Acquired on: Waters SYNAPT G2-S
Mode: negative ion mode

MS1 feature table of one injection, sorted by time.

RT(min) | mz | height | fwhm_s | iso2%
3.43 | 162.8927 | 8.8e1 | 21 | -
3.44 | 310.9279 | 2.4e2 | 13 | -
3.44 | 381.8297 | 2.1e2 | 14 | -
3.44 | 313.8453 | 2.0e2 | 8 | -
3.44 | 365.8841 | 1.0e2 | 21 | -
3.44 | 376.8734 | 9.6e1 | 11 | -
3.46 | 276.8458 | 1.5e2 | 34 | -
3.46 | 294.8256 | 1.3e2 | 9 | -
3.46 | 322.9004 | 1.3e2 | 11 | -
3.46 | 375.8143 | 1.1e2 | 8 | -
3.46 | 343.9133 | 1.0e2 | 20 | -
3.46 | 172.9765 | 8.6e1 | 8 | -
3.46 | 391.8230 | 8.6e1 | 6 | -
3.46 | 330.8205 | 8.4e1 | 13 | -
3.46 | 440.8253 | 6.0e1 | 9 | -
3.48 | 322.9053 | 2.2e2 | 10 | -
3.48 | 271.8753 | 1.8e2 | 10 | -
3.48 | 238.8886 | 1.4e2 | 16 | -
3.48 | 158.9334 | 1.4e2 | 7 | -
3.48 | 526.7984 | 1.2e2 | 9 | -
3.48 | 197.9018 | 9.3e1 | 9 | -
3.48 | 451.7719 | 6.5e1 | 6 | -
3.49 | 218.8668 | 1.6e2 | 42 | -
3.49 | 190.9272 | 1.3e2 | 22 | -
3.49 | 520.8466 | 1.3e2 | 15 | -
3.49 | 159.8931 | 1.3e2 | 8 | -
3.49 | 247.8911 | 1.2e2 | 15 | -
3.49 | 178.9487 | 1.1e2 | 8 | -
3.49 | 430.8653 | 9.9e1 | 12 | -
3.49 | 176.8995 | 8.8e1 | 6 | -
3.51 | 514.8277 | 1.8e2 | 15 | -
3.51 | 197.8907 | 1.3e2 | 17 | -
3.53 | 149.0078 | 9.3e1 | 5 | -
3.53 | 172.9765 | 8.6e1 | 8 | -
3.53 | 162.9824 | 7.7e1 | 12 | -
3.55 | 384.8237 | 1.3e2 | 12 | -
3.55 | 384.8083 | 1.2e2 | 27 | -
3.55 | 396.8407 | 1.2e2 | 7 | -
3.55 | 159.9788 | 5.5e1 | 9 | -
3.56 | 244.8797 | 2.0e2 | 9 | -
3.56 | 200.8799 | 2.0e2 | 16 | -
3.56 | 265.8254 | 1.8e2 | 14 | -
3.56 | 294.8850 | 1.7e2 | 15 | -
3.56 | 250.8407 | 6.8e1 | 6 | -
3.58 | 328.8599 | 2.6e2 | 3 | -
3.58 | 151.8864 | 2.0e2 | 45 | -
3.58 | 246.8641 | 2.0e2 | 5 | -
3.58 | 224.9370 | 1.6e2 | 17 | -
3.58 | 356.8265 | 1.3e2 | 19 | -
3.58 | 352.8511 | 1.2e2 | 17 | -
3.58 | 274.8250 | 1.1e2 | 16 | -
3.58 | 317.8759 | 1.0e2 | 12 | -
3.58 | 292.9123 | 1.0e2 | 23 | -
3.58 | 374.8442 | 1.0e2 | 16 | -
3.60 | 186.8716 | 1.2e2 | 11 | -
3.60 | 461.8165 | 7.9e1 | 12 | -
3.61 | 390.8277 | 1.8e2 | 11 | -
3.61 | 582.8198 | 1.3e2 | 7 | -
3.61 | 415.7915 | 9.6e1 | 23 | -
3.61 | 159.8930 | 8.9e1 | 5 | -
3.63 | 322.9021 | 2.7e2 | 16 | -
3.63 | 338.8247 | 1.6e2 | 11 | -
3.63 | 316.8259 | 1.1e2 | 7 | -
3.63 | 250.8921 | 1.0e2 | 7 | -
3.65 | 117.9286 | 1.1e2 | 22 | -
3.65 | 294.8304 | 9.5e1 | 8 | -
3.67 | 244.8840 | 2.4e2 | 12 | -
3.67 | 435.8497 | 1.2e2 | 28 | -
3.67 | 245.8969 | 1.1e2 | 13 | -
3.67 | 196.9129 | 9.1e1 | 13 | -
3.68 | 248.9095 | 2.7e2 | 31 | -
3.68 | 260.8818 | 2.5e2 | 10 | -
3.68 | 247.8925 | 1.6e2 | 26 | -
3.68 | 240.8683 | 1.5e2 | 20 | -
3.68 | 270.8291 | 1.3e2 | 10 | -
3.68 | 237.8675 | 1.1e2 | 6 | -
3.68 | 465.7875 | 1.0e2 | 9 | -
3.68 | 256.8498 | 9.3e1 | 8 | -
3.70 | 241.8817 | 2.3e2 | 33 | -
3.70 | 323.8342 | 1.8e2 | 39 | -
3.70 | 238.8784 | 1.5e2 | 11 | -
3.70 | 136.9396 | 1.2e2 | 15 | -
3.70 | 135.9139 | 1.1e2 | 12 | -
3.70 | 375.8393 | 1.1e2 | 14 | -
3.70 | 391.8235 | 8.7e1 | 14 | -
3.70 | 401.8301 | 8.1e1 | 11 | -
3.70 | 349.8485 | 7.3e1 | 9 | -
3.72 | 322.8555 | 1.9e2 | 7 | -
3.72 | 191.0187 | 1.6e2 | 26 | -
3.72 | 294.8917 | 1.6e2 | 16 | -
3.72 | 332.8602 | 1.6e2 | 10 | -
3.72 | 391.8406 | 1.5e2 | 15 | -
3.72 | 400.8477 | 1.2e2 | 15 | -
3.72 | 292.9263 | 1.2e2 | 21 | -
3.72 | 219.8446 | 1.1e2 | 12 | -
3.75 | 381.8327 | 1.7e2 | 12 | -
3.75 | 291.8629 | 1.2e2 | 18 | -
3.75 | 306.9179 | 1.1e2 | 11 | -
3.75 | 312.8675 | 9.5e1 | 15 | -
3.75 | 149.0083 | 9.1e1 | 14 | -
